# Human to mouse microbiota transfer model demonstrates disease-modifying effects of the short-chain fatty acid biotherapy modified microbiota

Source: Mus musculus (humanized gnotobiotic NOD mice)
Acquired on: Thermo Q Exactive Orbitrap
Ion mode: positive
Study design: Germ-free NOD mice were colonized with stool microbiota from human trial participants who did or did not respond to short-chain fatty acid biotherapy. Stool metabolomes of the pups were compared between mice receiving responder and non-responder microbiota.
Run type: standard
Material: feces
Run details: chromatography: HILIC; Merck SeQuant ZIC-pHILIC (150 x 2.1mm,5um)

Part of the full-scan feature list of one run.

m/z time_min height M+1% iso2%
211.0068 8.51 2.0e5 - -
232.1703 8.51 1.8e5 - -
239.1065 8.51 1.6e5 - -
155.1183 8.51 1.5e5 - -
230.0085 8.51 1.3e5 - -
743.0402 8.51 1.1e5 - -
193.0950 8.53 4.8e5 - -
228.1234 8.53 2.6e5 - -
343.3065 8.53 2.4e5 - -
146.0273 8.53 2.2e5 - -
553.0014 8.53 2.1e5 - -
224.0919 8.53 1.2e5 - -
162.0224 8.54 3.9e5 - -
232.0756 8.54 2.3e5 - -
373.2585 8.54 1.8e5 - -
319.9898 8.54 1.7e5 - -
149.1176 8.54 1.7e5 - -
654.9246 8.54 1.5e5 - -
168.0666 8.54 1.0e5 - -
114.0663 8.54 1.0e5 - -
141.0298 8.56 5.3e5 - -
659.0598 8.56 4.0e5 - -
531.0185 8.56 3.8e5 41 -
209.0694 8.56 3.3e5 - -
231.0016 8.56 3.3e5 - -
314.2806 8.56 3.1e5 - -
340.3028 8.56 3.1e5 - -
212.0618 8.56 2.9e5 - -
145.0434 8.56 2.4e5 - -
90.0174 8.56 2.0e5 - -
252.0483 8.56 1.9e5 - -
101.1188 8.56 1.8e5 - -
682.5203 8.56 1.2e5 - -
150.0273 8.56 1.1e5 - -
446.1011 8.57 4.1e5 - -
102.0914 8.57 4.0e5 - -
424.1188 8.57 3.0e5 - -
111.0554 8.57 1.8e5 - -
99.0552 8.57 1.6e5 - -
182.1540 8.57 1.6e5 - -
270.0223 8.57 1.5e5 - -
636.9822 8.57 1.5e5 - -
92.0425 8.57 1.2e5 - -
256.9944 8.59 5.3e5 - -
235.0809 8.59 4.0e5 - -
212.1167 8.59 3.0e5 - -
173.0382 8.59 2.6e5 - -
300.7065 8.59 2.5e5 - -
405.1995 8.59 2.4e5 - -
334.9601 8.59 2.3e5 - -
413.7913 8.59 1.7e5 - -
508.9422 8.59 1.6e5 - -
679.4515 8.59 1.5e5 - -
116.0166 8.59 1.2e5 - -
190.9843 8.60 4.3e5 - -
402.9775 8.60 3.8e5 - -
177.0550 8.60 2.1e5 - -
615.0000 8.60 1.7e5 - -
225.1967 8.60 1.7e5 - -
362.9593 8.60 1.6e5 - -
200.2015 8.62 3.2e5 - -
236.0731 8.62 2.6e5 - -
296.9871 8.62 2.2e5 - -
268.9884 8.62 1.7e5 - -
213.0416 8.62 1.7e5 - -
175.0831 8.62 1.6e5 - -
343.1544 8.62 1.4e5 - -
173.0810 8.62 1.4e5 - -
292.9716 8.62 1.1e5 - -
268.1045 8.63 4.9e5 - -
172.1165 8.63 4.5e5 - -
155.1183 8.63 1.3e5 - -
291.1568 8.65 3.5e5 - -
340.2168 8.65 3.3e5 - -
380.9694 8.65 2.9e5 - -
184.1451 8.65 1.9e5 - -
252.1448 8.65 1.8e5 - -
158.1180 8.65 1.3e5 - -
372.2497 8.67 1.9e5 - -
424.9592 8.67 1.9e5 - -
392.2876 8.67 1.5e5 - -
277.1996 8.68 4.8e5 - -
350.2678 8.68 2.0e5 - -
154.0865 8.68 1.4e5 - -
486.9603 8.68 1.3e5 - -
179.1073 8.68 1.2e5 - -
86.0602 8.68 1.0e5 - -
340.2264 8.70 2.2e5 - -
167.0535 8.70 1.3e5 - -
679.5727 8.70 1.2e5 - -
171.1022 8.70 1.0e5 - -
238.1438 8.70 8.9e4 - -
191.0838 8.71 5.5e5 - -
374.9529 8.71 1.7e5 - -
144.0658 8.71 1.5e5 - -
158.0969 8.71 1.4e5 - -
173.1286 8.71 9.9e4 - -
126.0552 8.71 9.4e4 - -
277.2299 8.73 5.4e5 18 -
370.1399 8.73 4.1e5 - -
